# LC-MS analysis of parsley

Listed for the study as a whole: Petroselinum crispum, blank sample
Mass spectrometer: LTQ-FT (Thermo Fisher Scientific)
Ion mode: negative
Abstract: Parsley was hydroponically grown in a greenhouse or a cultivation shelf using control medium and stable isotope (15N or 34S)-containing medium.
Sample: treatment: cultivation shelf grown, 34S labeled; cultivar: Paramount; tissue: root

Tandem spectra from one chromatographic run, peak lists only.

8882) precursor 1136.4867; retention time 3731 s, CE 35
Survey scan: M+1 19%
877.2751 100
826.5399 70
434.1964 64
904.8422 39
876.5378 34
486.0300 31
834.6229 27
1092.2692 24
1116.3628 16
878.3442 15
1074.6884 14
860.2765 11
797.9559 8

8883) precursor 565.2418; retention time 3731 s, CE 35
306.1237 100
307.1320 85
512.4788 23
185.0252 19
288.1108 6

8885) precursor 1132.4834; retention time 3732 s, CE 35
1111.9910 100
1104.2264 12

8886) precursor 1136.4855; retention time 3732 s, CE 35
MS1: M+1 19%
597.1953 100
859.2346 68
1092.4139 52
747.8003 37
1020.7296 27
549.2202 7

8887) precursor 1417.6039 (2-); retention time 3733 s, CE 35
831.4779 100

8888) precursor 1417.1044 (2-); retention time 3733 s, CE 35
720.4098 100

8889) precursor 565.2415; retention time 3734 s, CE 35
305.9241 100
307.0699 78
273.1176 15
530.4169 15
548.2619 13

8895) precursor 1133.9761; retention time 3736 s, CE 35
839.2869 100
1115.7524 92
566.2682 75
875.1576 23
821.6359 13

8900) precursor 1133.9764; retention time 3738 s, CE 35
824.6160 100
875.3165 48
566.3613 42
831.4143 34
551.1904 31
762.6146 21
795.3971 19
1106.1021 18

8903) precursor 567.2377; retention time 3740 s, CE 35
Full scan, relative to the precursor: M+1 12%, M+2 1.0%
308.0902 100
309.1773 43
254.1114 15
272.1003 12
290.1895 8
549.2905 5
273.1573 4
332.1948 4
548.3358 4
255.0680 4
178.9021 3
513.2205 2
210.0689 2
530.3493 2
291.1022 2

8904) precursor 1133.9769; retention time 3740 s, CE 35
875.4194 100
1089.3372 59
857.0920 29
566.2909 20
813.5547 12
831.3363 5

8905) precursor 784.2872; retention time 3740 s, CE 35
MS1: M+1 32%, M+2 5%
766.2680 100
506.1753 87
488.1378 55
748.4034 27
730.4316 20
470.2928 19
444.2748 18
419.2184 18
254.1485 15
452.2947 15
377.2667 15
655.3607 14
765.5037 12
323.1345 11
408.2828 10
542.2373 9
740.3781 8
359.1814 8
341.2460 8
462.2125 8
426.3824 7
308.2324 7

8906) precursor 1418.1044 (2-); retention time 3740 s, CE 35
1192.1232 100
849.5571 21

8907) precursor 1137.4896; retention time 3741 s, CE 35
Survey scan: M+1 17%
1119.5005 100
791.0854 42

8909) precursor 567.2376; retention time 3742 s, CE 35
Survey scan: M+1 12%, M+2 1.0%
308.1174 100
309.1001 39
272.1055 12
254.0748 10
548.2985 7
549.3900 6
290.0608 6
273.0866 5
255.0986 5
332.1730 2
437.1882 2
179.0483 2

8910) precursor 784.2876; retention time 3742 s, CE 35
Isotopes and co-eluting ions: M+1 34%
766.2495 100
506.2647 72
488.1739 50
748.3268 21
730.4709 18
470.2068 15
444.2693 15
655.4576 14
419.2517 13
377.2523 13
452.2936 11
254.1500 11
426.2678 9
542.3109 9
740.4641 7
408.2335 6
462.2885 6
323.1232 6
686.4539 5
619.3885 5
390.2340 5
359.1769 5

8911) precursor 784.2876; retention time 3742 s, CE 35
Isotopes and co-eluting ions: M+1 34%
506.2300 100
766.2938 86
767.3154 59
488.1478 50
507.2321 31
489.2109 19
655.3101 17
748.4266 16
419.2800 16
730.3692 16
470.2328 15
377.3415 14
254.0631 13
542.1755 11
749.3115 11
452.3550 10
444.3243 9
656.4033 9
426.2357 8
462.3486 7
740.4191 7
323.2376 7

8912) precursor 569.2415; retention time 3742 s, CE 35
310.1931 100
309.1487 70
308.0964 50
311.1473 39
255.1060 13
254.0390 11
274.1799 9
551.3476 9
256.2070 8
525.3900 8
291.1434 7
293.2078 7
292.1929 6
272.2420 6
531.8105 5
275.1693 5
440.3755 4
533.2828 4
481.3428 4
257.1122 3
295.1698 3
273.2318 3

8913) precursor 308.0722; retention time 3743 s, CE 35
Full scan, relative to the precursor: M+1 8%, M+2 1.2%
272.1263 100
254.0745 82
290.0596 76
273.1999 62
255.0989 61
291.0763 38
179.0468 19
161.9579 12
143.0086 10
127.9236 10
180.0040 7
210.1369 4
163.0862 4
144.0121 3
214.9552 3
129.0211 2
211.1534 2

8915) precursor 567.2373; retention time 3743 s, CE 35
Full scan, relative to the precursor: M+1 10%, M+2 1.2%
308.1311 100
309.1324 46
254.1670 11
272.1224 9
549.4116 8
548.2654 6
290.1859 5
273.1532 4
255.1900 4
179.0840 3
332.2740 3
291.1193 3
437.4000 2
531.2972 2
210.2233 2

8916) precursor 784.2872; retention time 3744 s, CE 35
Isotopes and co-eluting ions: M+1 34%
766.4016 100
506.1792 86
488.1525 48
748.3055 19
470.2728 19
730.3924 16
444.2093 15
452.2823 14
655.3317 13
765.6207 13
254.1136 12
419.2783 12
377.1747 10
462.2527 7
532.1550 6
408.3143 5
341.2646 5
618.3271 5
323.1776 5
542.3285 5
290.1318 4
426.3320 4

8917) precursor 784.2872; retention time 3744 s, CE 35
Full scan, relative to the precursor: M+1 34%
766.3367 100
506.2086 93
488.2222 53
767.3041 29
655.3105 18
748.3594 18
470.2354 15
730.3370 14
377.1945 14
444.2914 12
254.1090 12
419.2719 12
452.2449 12
507.2230 11
489.2688 10
542.2034 10
426.2758 8
462.2147 8
383.1600 7
323.1725 7
656.2977 6
731.4276 6

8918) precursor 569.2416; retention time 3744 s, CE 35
310.1247 100
309.1312 83
308.1484 49
311.1205 46
551.3023 16
256.0737 11
254.1583 10
255.1185 8
272.0521 7
274.2628 6
291.3256 6
275.1736 6
292.1663 5
273.2745 5
293.0486 5
515.4903 5
470.3741 4
211.0612 4
489.1644 3
439.3781 3
179.1126 3
438.0674 3

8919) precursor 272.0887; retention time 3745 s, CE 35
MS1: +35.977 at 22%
254.0950 100
143.0352 25
178.9986 16
210.1513 13
127.9556 11
146.0383 2

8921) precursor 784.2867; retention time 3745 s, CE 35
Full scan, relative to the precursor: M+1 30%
506.2215 100
766.3523 83
767.2950 83
488.2122 59
507.2154 38
749.3595 22
489.2410 22
470.1775 19
748.3797 17
655.3367 17
444.1926 16
254.1960 16
419.2836 15
656.3045 14
377.1550 13
731.3633 12
730.3253 10
445.2084 10
452.2087 9
323.2743 8
383.2178 8
471.2066 8

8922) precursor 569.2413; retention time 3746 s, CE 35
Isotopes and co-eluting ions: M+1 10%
310.1166 100
308.1890 86
309.1236 82
311.1340 58
255.1454 23
256.2071 20
274.2050 13
272.0648 12
551.4184 11
290.1041 10
273.0991 10
252.9750 8
291.1325 6
179.0591 6
275.2139 6
525.2175 6
291.9999 5
254.0704 5
549.3309 3
440.2836 3
257.3116 3
317.3167 3

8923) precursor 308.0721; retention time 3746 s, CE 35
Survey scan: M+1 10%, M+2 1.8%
273.0939 100
255.1660 87
291.1576 71
272.0958 35
254.1323 33
290.1170 25
179.9998 13
179.0191 13
143.0154 9
161.9581 8
127.9977 7
163.0942 7
144.0371 6
129.0000 5
211.1926 5

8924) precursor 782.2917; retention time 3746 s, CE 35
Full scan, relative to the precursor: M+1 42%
764.3251 100
506.2539 54
504.2428 48
486.1344 41
488.2839 31
653.3212 19
746.4713 16
254.1103 16
540.3444 15
470.2429 15
452.2704 14
730.3743 13
442.3544 11
763.7068 11
728.2796 10
377.0732 10
375.2841 10
720.4495 10
462.1641 10
323.1476 8
738.4819 8
383.4099 8

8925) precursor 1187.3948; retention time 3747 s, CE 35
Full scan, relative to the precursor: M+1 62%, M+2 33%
619.1190 100
620.2347 36
361.9565 26
929.1996 25
361.0227 19
928.2100 12
1168.2510 9
926.9926 9
479.0284 7
490.2680 6
513.4471 5
602.2265 5
1139.0613 5
1142.4602 5
1169.3948 5
458.4042 4
472.3727 4
434.1497 3
374.2997 3
503.1929 3
432.9227 3
1031.9407 3

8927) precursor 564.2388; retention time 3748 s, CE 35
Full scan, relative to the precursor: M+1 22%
270.0191 100
269.1080 48
520.3647 34
306.1816 13
546.3277 11
545.5236 10
415.3729 9
389.3215 8
472.6910 8
444.3120 7
420.1499 6
438.8671 5
484.2680 4
530.1562 4
431.3719 4
549.2713 3
517.7685 3
548.1644 2

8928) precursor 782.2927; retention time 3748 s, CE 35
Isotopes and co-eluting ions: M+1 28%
764.3608 100
506.3006 59
504.3317 44
486.2590 35
488.1909 29
653.4628 22
254.0996 18
452.2284 13
540.2857 11
470.2421 10
377.2623 9
746.1872 9
375.2517 9
730.1343 8
390.1470 8
728.2650 7
417.3280 7
738.4241 7
442.2381 7
460.2647 6
408.2957 6
322.9898 5

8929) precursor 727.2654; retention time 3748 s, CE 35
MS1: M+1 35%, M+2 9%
405.2374 100
683.3997 18
709.3445 16
449.2971 15
387.2330 13
361.2292 9
369.2201 8
682.3881 8
351.1153 7
708.2938 5
325.2764 4
265.2409 3
276.1581 3
406.1351 2
665.3464 2
313.0976 2

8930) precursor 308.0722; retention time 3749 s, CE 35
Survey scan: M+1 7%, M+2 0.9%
272.1365 100
254.0643 85
273.1056 79
290.0738 69
255.1042 69
291.0443 49
178.9899 20
161.9538 15
143.0848 12
128.0199 10
180.1141 9
210.1212 6
211.1806 5
144.0036 4
162.9926 3
128.9705 3
243.1240 2
215.0305 2

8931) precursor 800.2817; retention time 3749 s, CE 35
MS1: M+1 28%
782.3109 100
506.2009 72
488.2507 32
764.3862 28
781.3764 26
671.4774 16
470.1110 11
746.4423 11
635.3716 10
720.2127 9
419.2382 9
670.4782 8
462.1968 7
254.1786 6
408.1843 6
377.0910 6
444.3474 5
390.3002 5
540.3691 4
756.4425 4
755.4334 4
323.1328 4

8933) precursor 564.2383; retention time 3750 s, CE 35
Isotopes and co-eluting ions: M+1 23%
270.0770 100
432.2509 47
510.4068 46
269.0901 45
420.3005 31
549.4355 21
546.3006 17
399.2360 17
228.0792 15
528.4804 14
306.1240 13
294.0630 8
523.3173 8
358.2107 7
433.2378 6
293.1404 5

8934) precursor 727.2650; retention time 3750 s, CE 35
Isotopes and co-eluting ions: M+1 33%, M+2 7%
405.1582 100
683.3785 18
709.2615 18
387.2330 15
361.1478 13
449.2695 12
369.2084 11
682.4764 6
351.1797 5
708.4451 3
265.1873 3
431.2169 3
276.1741 3
406.1052 2
325.1979 2
240.2413 2
233.1191 2

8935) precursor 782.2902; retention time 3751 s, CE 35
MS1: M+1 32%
764.3150 100
504.2612 45
506.2713 38
486.2312 37
488.2610 35
653.3555 28
738.2451 21
452.3474 16
470.1930 14
566.4337 13
254.1311 13
730.2349 13
746.2092 13
419.3068 13
341.2562 12
408.1174 12
383.2078 10
390.3604 9
460.1274 9
748.4573 9
323.0158 8
426.2104 8

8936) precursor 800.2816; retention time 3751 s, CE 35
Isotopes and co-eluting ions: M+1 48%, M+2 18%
782.2752 100
506.3035 64
488.1799 40
764.4897 29
671.3444 24
746.3802 12
419.2055 9
452.2050 9
781.3188 9
470.2367 9
548.2440 7
444.3953 5
254.1424 5
408.4349 5
728.1552 5
505.6871 5
602.3766 4
504.2966 4
462.2870 4
720.4888 4
272.2041 4
377.2621 4

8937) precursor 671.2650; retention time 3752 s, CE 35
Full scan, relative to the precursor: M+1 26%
413.2363 100
653.3431 15
251.0990 14
323.1356 7
627.5560 6
290.1965 6
445.1776 5
475.2653 5
199.9225 3
625.2882 3
575.3746 3
652.5204 2
493.3721 2
635.5656 2
519.4980 2
395.3832 2

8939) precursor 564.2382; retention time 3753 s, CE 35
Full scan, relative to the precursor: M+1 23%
270.0459 100
269.1414 73
432.2166 26
311.9891 23
484.0887 19
444.2100 15
502.5566 13
372.2678 12
453.3712 11
294.0537 9
546.5573 8
520.3345 8
510.5492 7
284.1078 7
492.2510 7
528.3145 7
420.3915 5
454.3331 4
530.9092 3
485.2501 3
331.9296 2
306.1674 2

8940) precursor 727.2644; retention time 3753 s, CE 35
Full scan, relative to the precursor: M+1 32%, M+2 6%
405.1484 100
683.4347 15
387.1594 14
449.2671 12
709.3072 12
369.2338 10
682.5455 10
361.2821 9
351.1929 5
240.1715 3
403.2201 3
431.0742 3
708.4653 3
233.0564 3
325.1315 3
259.1255 3
313.1256 2

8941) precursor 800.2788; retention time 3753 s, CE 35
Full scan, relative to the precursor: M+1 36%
782.4485 100
506.2747 52
781.5688 42
488.2924 34
671.3411 27
764.2980 18
452.1988 17
738.3940 13
419.3030 10
470.2102 10
444.3964 9
254.0219 8
635.2712 6
288.1248 6
445.1898 6
566.3144 6
505.4451 6
341.2677 5
638.1495 5
746.5806 5
670.3664 5
377.2558 5

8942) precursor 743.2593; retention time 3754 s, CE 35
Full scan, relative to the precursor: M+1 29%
699.4766 100
725.1923 74
405.1564 36
681.3966 28
329.1881 23
387.2579 15
369.2132 14
655.3636 14
527.2083 13
416.1223 13
449.1851 12
698.8668 11
361.1920 10
325.1970 7
614.3945 6
573.2271 5
351.2476 5
281.1890 4
552.3304 4
724.0154 3
656.2358 3
395.0927 3

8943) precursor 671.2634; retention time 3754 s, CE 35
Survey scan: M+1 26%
413.2090 100
251.0859 19
653.3554 8
200.0546 7
445.2793 7
323.1475 7
627.2114 6
652.3372 6
395.1954 5
290.1665 5
493.1486 4
581.6080 4
573.5020 4
329.2551 3
291.2208 3
377.1252 3
563.2221 3
548.7541 3
508.5992 2
456.9896 2
475.4374 2
365.4518 2

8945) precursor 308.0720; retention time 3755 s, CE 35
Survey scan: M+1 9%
272.0767 100
254.1118 89
290.0743 67
179.0302 15
162.0009 10
128.0040 9
143.0185 7
210.1549 5

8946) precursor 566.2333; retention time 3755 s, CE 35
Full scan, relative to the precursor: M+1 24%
308.1691 100
310.1852 60
309.1066 53
254.1362 20
272.1030 17
550.3566 16
438.4079 8
255.1453 8
471.4195 7
290.2168 6
179.0120 6
333.2318 5
274.3142 4
526.3166 4
521.9346 4
255.9763 4
492.1914 4
295.0980 4
439.3868 4
554.1913 4
179.9891 4
514.5025 4

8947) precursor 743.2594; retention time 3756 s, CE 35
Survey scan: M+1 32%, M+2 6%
699.3941 100
725.3069 85
405.2632 40
369.2469 24
527.1294 22
681.2950 18
329.2850 16
387.1738 13
361.2314 13
655.4603 12
325.3259 12
614.2776 11
416.2798 10
449.1384 8
596.0930 6
281.3254 5
351.2801 5
395.1119 4
215.0948 4
233.0192 4
403.2862 3
713.2757 3

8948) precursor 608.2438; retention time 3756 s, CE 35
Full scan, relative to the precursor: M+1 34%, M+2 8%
564.3048 100
528.3703 25
510.4380 16
590.2513 14
262.1041 12
546.2184 4
226.1342 3
554.3296 2

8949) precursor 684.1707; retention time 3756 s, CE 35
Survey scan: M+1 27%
308.1227 100
666.2100 82
375.1818 18
555.1479 14
665.3319 10
667.2372 9
254.1732 9
272.1655 7
411.1755 7
602.1526 7
622.4932 6
290.2097 5
307.1733 5
405.2587 4
588.3237 4
591.2778 3
210.1345 3
329.1425 3
587.3150 2
508.3763 2
604.5607 2
639.1900 2

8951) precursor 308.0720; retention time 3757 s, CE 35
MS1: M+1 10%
272.1123 100
254.0413 86
290.1334 63
178.9906 20
162.0478 13
128.0267 11
142.9650 8
210.1224 8
215.0616 2

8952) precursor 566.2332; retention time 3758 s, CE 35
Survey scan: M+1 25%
308.0976 100
309.1479 72
310.1327 50
254.3137 16
274.1621 13
273.0818 13
272.1855 11
550.1613 9
471.3934 8
255.1370 7
256.2661 7
549.3271 7
290.0981 6
210.0666 5
524.1991 4
474.4146 4
488.3131 4
532.1819 4
421.1606 4
211.1560 4
292.1599 3
333.3531 3

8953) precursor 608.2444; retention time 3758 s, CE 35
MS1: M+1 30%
564.2894 100
528.3638 35
510.3066 17
590.4218 15
262.0864 8
226.1215 5
546.3021 5

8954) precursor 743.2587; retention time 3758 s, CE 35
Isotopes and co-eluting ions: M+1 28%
699.3069 100
725.2101 62
405.2767 35
681.3622 24
527.2426 15
387.1611 14
369.2129 14
361.1509 11
351.3359 10
655.3590 10
614.2891 8
329.1558 7
325.2416 6
573.2612 5
449.1873 5
485.1812 5
713.3190 4
570.3768 3
698.0659 3
239.9054 3
222.0588 3
619.4178 3

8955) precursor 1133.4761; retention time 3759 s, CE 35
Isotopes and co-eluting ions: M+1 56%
512.6034 100
776.9766 95
1004.3667 94
947.4940 50
1079.3904 35
826.1917 29
1073.2478 20
685.5755 19
729.5875 16

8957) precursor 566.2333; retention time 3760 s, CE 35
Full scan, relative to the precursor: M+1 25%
308.1161 100
272.1234 12
254.1039 11
290.1530 5
210.1551 3
179.1148 3
548.3458 3

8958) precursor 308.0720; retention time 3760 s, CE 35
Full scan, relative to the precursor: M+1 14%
272.1092 100
254.1525 85
290.0346 65
179.0190 18
127.9972 10
143.0476 8
162.0378 7
210.1292 5
242.0534 3

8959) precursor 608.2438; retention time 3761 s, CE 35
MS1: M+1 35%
564.2947 100
528.2630 38
510.4216 17
590.2646 15
262.1351 11
226.1078 4
546.2840 3

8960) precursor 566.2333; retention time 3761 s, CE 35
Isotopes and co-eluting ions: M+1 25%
308.1151 100
309.1953 91
310.1915 44
272.0252 23
532.2328 20
254.1709 20
255.0848 13
256.1054 9
178.9792 8
290.0751 8
273.1553 8
550.2885 7
439.2545 7
514.2517 6
233.1517 6
274.0961 6
165.9673 5
210.0823 4
508.1188 4
522.0630 4
341.1302 3
331.9393 3

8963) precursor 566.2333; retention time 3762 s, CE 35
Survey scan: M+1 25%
308.1237 100
254.1371 11
272.1342 10
290.1921 6
548.3442 5
179.0608 2

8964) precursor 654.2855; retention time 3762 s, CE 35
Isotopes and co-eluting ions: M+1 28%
396.2457 100
342.2586 13
378.2437 8
216.0302 8
360.2314 8
636.2281 5
324.2382 2
298.1042 2
